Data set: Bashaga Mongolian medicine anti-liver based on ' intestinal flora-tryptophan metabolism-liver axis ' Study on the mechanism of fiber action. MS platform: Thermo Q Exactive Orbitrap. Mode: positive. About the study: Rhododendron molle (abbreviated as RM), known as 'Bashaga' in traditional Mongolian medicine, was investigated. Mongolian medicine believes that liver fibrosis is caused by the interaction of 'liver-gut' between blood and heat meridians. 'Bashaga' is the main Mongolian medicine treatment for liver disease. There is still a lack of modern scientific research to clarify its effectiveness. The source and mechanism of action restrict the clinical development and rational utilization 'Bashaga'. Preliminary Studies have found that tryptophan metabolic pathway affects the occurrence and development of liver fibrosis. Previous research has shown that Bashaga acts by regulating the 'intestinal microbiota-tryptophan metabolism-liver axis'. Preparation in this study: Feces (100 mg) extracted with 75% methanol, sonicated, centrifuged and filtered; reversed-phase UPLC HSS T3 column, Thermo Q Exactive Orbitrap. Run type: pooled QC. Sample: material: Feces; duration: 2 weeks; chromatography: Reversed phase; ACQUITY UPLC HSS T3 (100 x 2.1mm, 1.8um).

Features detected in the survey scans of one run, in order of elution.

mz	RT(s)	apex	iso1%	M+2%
149.133	512	1.1e6	-	-
647.450	512	1.1e6	48	-
515.278	512	9.2e5	-	-
323.273	512	9.0e5	-	-
163.148	512	8.8e5	-	-
135.117	512	7.5e5	-	-
487.376	512	7.0e5	-	-
209.190	512	6.6e5	-	-
645.434	512	6.6e5	-	-
249.185	512	6.3e5	-	-
181.159	512	5.9e5	-	-
213.185	512	5.8e5	-	-
191.180	512	5.7e5	-	-
199.170	512	5.7e5	-	-
531.366	512	5.6e5	-	-
205.195	512	5.4e5	-	-
432.314	512	5.3e5	-	-
263.201	512	5.2e5	-	-
411.363	512	5.1e5	28	-
353.162	512	5.1e5	-	-
503.335	512	5.0e5	-	-
212.143	512	4.8e5	-	-
185.154	512	4.7e5	-	-
195.138	512	3.9e5	-	-
529.350	512	3.8e5	-	-
476.346	512	3.7e5	-	-
205.159	512	3.7e5	-	-
223.169	512	3.4e5	-	-
732.510	512	3.2e5	-	-
517.351	512	3.2e5	-	-
261.185	512	2.6e5	-	-
501.320	512	2.5e5	-	-
303.232	512	2.4e5	-	-
446.399	512	2.4e5	-	-
326.269	512	1.9e5	-	-
479.277	512	1.8e5	-	-
463.243	512	1.7e5	-	-
151.112	512	1.7e5	-	-
605.441	512	1.7e5	-	-
643.491	512	1.7e5	-	-
251.201	512	1.6e5	-	-
330.300	512	1.4e5	-	-
441.337	514	2.1e6	27	-
285.243	514	1.9e6	-	-
524.371	514	8.0e5	29	-
397.310	514	6.6e5	-	-
688.484	514	6.5e5	-	-
450.358	514	4.4e5	-	-
491.374	514	3.0e5	-	-
456.319	514	2.9e5	-	-
228.232	514	2.6e5	-	-
473.362	514	2.4e5	-	-
395.367	514	2.2e5	-	-
181.122	514	2.0e5	-	-
429.373	514	1.9e5	-	-
221.154	514	1.7e5	-	-
157.989	514	1.5e5	-	-
483.345	516	9.0e5	29	-
453.298	516	3.4e5	-	-
661.461	516	1.9e5	-	-
401.342	516	1.7e5	-	-
338.342	516	1.5e5	-	-
392.316	518	9.2e5	-	-
644.458	518	8.3e5	-	-
504.306	518	7.8e5	-	-
490.426	518	5.0e5	-	-
112.520	518	4.9e5	-	-
132.035	518	4.5e5	-	-
443.316	521	1.5e6	29	-
399.326	521	1.1e6	29	-
377.269	521	7.1e5	-	-
243.211	521	6.1e5	-	-
327.252	521	3.2e5	-	-
153.128	523	1.6e6	-	-
600.432	523	1.1e6	-	-
143.107	523	9.6e5	-	-
357.300	523	7.5e5	-	-
129.091	523	6.9e5	-	-
405.352	523	5.8e5	34	-
339.289	523	5.0e5	-	-
411.326	523	4.8e5	-	-
111.081	523	4.2e5	-	-
325.238	523	1.9e5	-	-
447.347	523	1.7e5	-	-
336.238	523	1.6e5	-	-
528.317	523	1.5e5	-	-
443.352	525	2.2e6	35	-
213.185	525	1.9e6	-	-
227.201	525	1.9e6	-	-
195.175	525	1.9e6	-	-
199.170	525	1.9e6	-	-
185.154	525	1.8e6	-	-
163.148	525	1.8e6	-	-
149.133	525	1.8e6	-	-
191.180	525	1.7e6	17	-
181.159	525	1.6e6	-	-
209.190	525	1.6e6	-	-
481.293	525	1.6e6	-	-
189.164	525	1.6e6	-	-
118.066	525	1.5e6	-	-
167.143	525	1.5e6	-	-
203.143	525	1.4e6	-	-
171.138	525	1.4e6	-	-
396.205	525	1.2e6	-	-
157.123	525	1.2e6	-	-
135.117	525	1.2e6	-	-
139.112	525	1.1e6	-	-
427.321	525	1.1e6	-	-
455.314	525	1.0e6	-	-
372.290	525	9.9e5	-	-
231.175	525	9.7e5	-	-
219.175	525	9.2e5	-	-
175.148	525	9.2e5	-	-
121.102	525	8.7e5	-	-
241.216	525	8.7e5	-	-
649.465	525	7.7e5	-	-
223.206	525	6.8e5	-	-
125.096	525	6.5e5	-	-
503.334	525	6.4e5	-	-
205.195	525	6.4e5	-	-
437.245	525	6.3e5	-	-
437.223	525	6.1e5	-	-
207.175	525	6.1e5	-	-
133.101	525	5.7e5	-	-
487.377	525	5.5e5	-	-
498.324	525	5.5e5	-	-
205.159	525	5.4e5	-	-
515.371	525	5.2e5	-	-
291.232	525	5.1e5	-	-
395.223	525	4.8e5	-	-
173.133	525	4.7e5	-	-
159.117	525	4.7e5	-	-
501.357	525	4.6e5	-	-
345.238	525	4.5e5	-	-
145.101	525	4.5e5	-	-
177.128	525	4.4e5	-	-
161.133	525	4.2e5	-	-
109.102	525	4.1e5	-	-
629.475	525	4.1e5	-	-
397.347	525	4.1e5	-	-
498.145	525	4.1e5	-	-
156.042	525	3.9e5	-	-
595.421	525	3.9e5	-	-
307.227	525	3.8e5	-	-
123.117	525	3.6e5	-	-
832.526	525	3.5e5	-	-
505.351	525	3.4e5	-	-
217.159	525	3.1e5	-	-
191.143	525	3.0e5	-	-
187.148	525	2.9e5	-	-
137.133	525	2.9e5	-	-
435.444	525	2.9e5	-	-
107.086	525	2.9e5	-	-
381.316	525	2.8e5	-	-
119.086	525	2.7e5	-	-
513.319	525	2.3e5	-	-
558.385	525	2.2e5	-	-
116.107	525	1.7e5	-	-
365.320	525	1.6e5	-	-
556.406	527	1.8e6	-	-
245.190	527	1.7e6	-	-
697.522	527	1.4e6	-	-
203.180	527	1.4e6	-	-
331.263	527	1.2e6	-	-
531.366	527	1.2e6	-	-
349.274	527	1.2e6	23	-
497.361	527	1.2e6	38	-
551.395	527	1.1e6	13	-
357.279	527	1.1e6	26	-
647.449	527	1.1e6	50	-
313.253	527	1.0e6	-	-
573.408	527	8.4e5	-	-
217.195	527	7.7e5	-	-
259.206	527	6.8e5	-	-
201.164	527	6.5e5	-	-
215.180	527	6.3e5	-	-
645.433	527	6.0e5	-	-
193.159	527	5.2e5	-	-
233.190	527	4.7e5	-	-
629.440	527	4.6e5	-	-
457.330	527	4.4e5	-	-
393.348	527	4.1e5	-	-
631.454	527	3.9e5	-	-
147.117	527	3.7e5	-	-
499.376	527	3.3e5	-	-
349.235	527	2.7e5	-	-
833.479	527	2.6e5	-	-
131.086	527	2.5e5	-	-
465.165	527	2.2e5	-	-
499.341	527	2.1e5	-	-
441.300	527	1.9e5	-	-
399.272	527	1.8e5	-	-
445.277	527	1.8e5	-	-
285.221	527	1.7e5	-	-
515.335	527	1.5e5	-	-
457.293	529	8.1e5	-	-
385.310	529	5.8e5	-	-
465.298	529	5.5e5	-	-
615.315	529	4.4e5	-	-
229.195	529	3.7e5	-	-
512.379	531	2.1e6	28	-
529.382	531	1.8e6	36	-
437.303	531	4.0e5	-	-
463.243	531	3.7e5	-	-
417.300	531	3.4e5	-	-
130.164	531	3.0e5	-	-
517.334	531	2.8e5	-	-
132.166	531	1.6e5	-	-
441.261	533	2.1e6	24	-
507.369	533	1.9e6	52	-
347.295	533	1.3e6	-	-
509.847	533	7.1e5	-	-
263.158	533	5.7e5	-	-
529.335	533	3.6e5	-	-
327.289	533	1.9e5	-	-
468.353	536	2.1e6	24	-
607.454	536	1.2e6	-	-
546.353	536	8.9e5	24	-
132.035	536	4.6e5	-	-
473.309	536	3.7e5	-	-
492.378	536	2.5e5	-	-
391.285	536	2.2e5	-	-
243.002	536	1.5e5	-	-
485.356	538	2.3e6	45	-
310.274	538	1.7e6	-	-
428.152	538	1.5e6	17	87
465.821	538	1.2e6	-	-
389.269	538	1.2e6	-	-
499.324	538	1.0e6	-	-
293.248	538	8.1e5	-	-
371.295	538	7.2e5	-	-
487.834	538	6.6e5	62	-
295.263	538	4.8e5	-	-
432.146	538	4.1e5	-	-
476.843	538	3.6e5	-	-
417.244	538	2.4e5	-	-
282.911	538	2.3e5	-	-
128.951	538	1.9e5	-	-
441.832	540	1.3e6	-	-
429.283	540	7.7e5	-	-
400.330	540	2.3e5	-	-
271.115	540	1.9e5	-	-
145.981	540	1.7e5	-	-
397.383	540	1.7e5	-	-
509.384	540	1.6e5	-	-
443.807	542	1.3e6	50	-
277.216	542	1.3e6	-	-
675.540	542	3.4e5	-	-
131.156	542	1.5e5	-	-
309.242	544	1.6e6	-	-
394.204	544	1.4e6	-	-
359.295	544	1.4e6	-	-
411.326	544	1.3e6	26	-
321.240	544	1.2e6	-	-
255.084	544	5.7e5	-	-
179.143	544	4.6e5	-	-
410.804	544	4.2e5	-	-
167.143	544	3.5e5	-	-
111.117	544	3.2e5	-	-
137.133	544	2.2e5	-	-
473.326	544	1.7e5	-	-
355.282	546	2.0e6	-	-
781.528	546	1.8e6	39	-
385.256	546	1.6e6	-	-
864.625	546	1.2e6	-	-
697.522	546	1.1e6	-	-
398.200	546	1.0e6	-	-
825.554	546	8.4e5	-	-
398.241	546	8.1e5	-	-
421.340	546	8.0e5	-	-
200.229	546	7.2e5	-	-
432.267	546	7.0e5	60	-
471.309	546	6.3e5	-	-
374.225	546	6.3e5	-	-
453.262	546	5.0e5	-	-
186.222	546	4.8e5	-	-
495.345	546	4.8e5	-	-
363.289	546	4.5e5	-	-
165.128	546	4.5e5	-	-
497.324	546	4.4e5	-	-
329.269	546	4.3e5	-	-
493.254	546	4.3e5	-	-
130.164	546	4.0e5	-	-
151.112	546	3.7e5	-	-
717.395	546	3.7e5	-	-
359.202	546	3.5e5	-	-
200.250	546	3.1e5	-	-
311.258	546	2.9e5	-	-
402.290	546	2.9e5	-	-
519.405	546	2.8e5	-	-
498.327	546	2.6e5	-	-
165.991	546	2.2e5	-	-
514.322	546	2.1e5	-	-
182.022	546	1.8e5	-	-
191.180	549	2.4e6	-	-
315.268	549	2.3e6	-	-
161.133	549	2.3e6	-	-
497.360	549	2.3e6	33	-
133.101	549	2.1e6	-	-
163.148	549	2.0e6	-	-
631.454	549	2.0e6	-	-
147.117	549	2.0e6	-	-
193.159	549	1.9e6	-	-
187.148	549	1.9e6	-	-
597.413	549	1.8e6	-	-
275.237	549	1.7e6	-	-
119.086	549	1.6e6	-	-
257.190	549	1.6e6	-	-
591.316	549	1.5e6	-	-
629.439	549	1.5e6	34	-
737.501	549	1.5e6	-	-
159.117	549	1.4e6	-	-
243.174	549	1.4e6	-	-
259.206	549	1.4e6	-	-
118.066	549	1.3e6	-	-
205.195	549	1.3e6	-	-
318.695	549	1.3e6	-	-
135.117	549	1.3e6	-	-
145.101	549	1.3e6	-	-
285.221	549	1.3e6	-	-
121.102	549	1.3e6	-	-
271.206	549	1.2e6	-	-
173.133	549	1.2e6	-	-
313.253	549	1.2e6	-	-
234.198	549	1.2e6	-	-
307.227	549	1.1e6	-	-
261.221	549	1.1e6	-	-
109.102	549	1.1e6	-	-
231.175	549	1.0e6	-	-
201.976	549	1.0e6	-	-
459.346	549	1.0e6	-	-
531.366	549	9.9e5	-	-
257.227	549	9.7e5	-	-
529.335	549	9.5e5	-	-
461.324	549	9.4e5	-	-
131.086	549	9.0e5	-	-
645.434	549	8.9e5	-	-
235.206	549	8.6e5	-	-
273.221	549	8.6e5	-	-
647.449	549	8.5e5	-	-
393.352	549	8.5e5	-	-
123.117	549	8.0e5	-	-
243.211	549	7.6e5	-	-
231.211	549	7.5e5	-	-
381.316	549	7.1e5	-	-
417.337	549	6.4e5	-	-
508.356	549	6.1e5	-	-
179.180	549	6.1e5	-	-
282.279	549	6.1e5	-	-
105.070	549	5.7e5	-	-
269.227	549	5.6e5	-	-
590.310	549	5.6e5	-	-
174.957	549	5.5e5	-	-
107.086	549	5.1e5	-	-
215.984	549	4.9e5	-	-
255.211	549	4.8e5	-	-
790.551	549	4.8e5	-	-
689.402	549	4.5e5	-	-
427.321	549	4.3e5	-	-
505.350	549	4.0e5	-	-
435.251	549	3.8e5	-	-
165.164	549	3.6e5	-	-
299.239	549	3.4e5	-	-
275.201	549	3.4e5	-	-
454.293	549	3.3e5	-	-
471.272	549	3.1e5	-	-
445.368	549	2.5e5	-	-
151.148	549	1.9e5	-	-
661.464	551	8.3e5	-	-
403.246	551	8.0e5	42	-
110.522	551	5.1e5	-	-
805.484	551	3.4e5	-	-
891.520	551	2.9e5	-	-
500.327	551	2.6e5	-	-
155.993	551	2.4e5	-	-
572.366	551	2.2e5	-	-
428.152	553	1.0e6	-	-
331.207	553	1.6e5	-	-
469.329	555	2.0e6	34	-
550.387	555	1.7e6	44	-
429.337	555	1.3e6	33	-
649.448	555	8.6e5	-	-
403.284	555	7.4e5	-	-
501.356	555	5.7e5	35	-
627.468	555	4.2e5	-	-
163.991	555	1.6e5	-	-
280.264	557	1.4e6	-	-
406.332	557	1.3e6	-	-
403.357	557	1.0e6	-	-
451.318	557	6.9e5	-	-
702.500	557	6.3e5	-	-
421.368	557	4.3e5	-	-
108.023	557	1.9e5	-	-
112.520	559	7.2e5	-	-
237.221	559	5.8e5	-	-
605.422	559	5.6e5	-	-
307.263	559	4.8e5	-	-
219.211	559	3.4e5	-	-
110.519	559	1.9e5	-	-
455.352	561	2.4e6	33	-
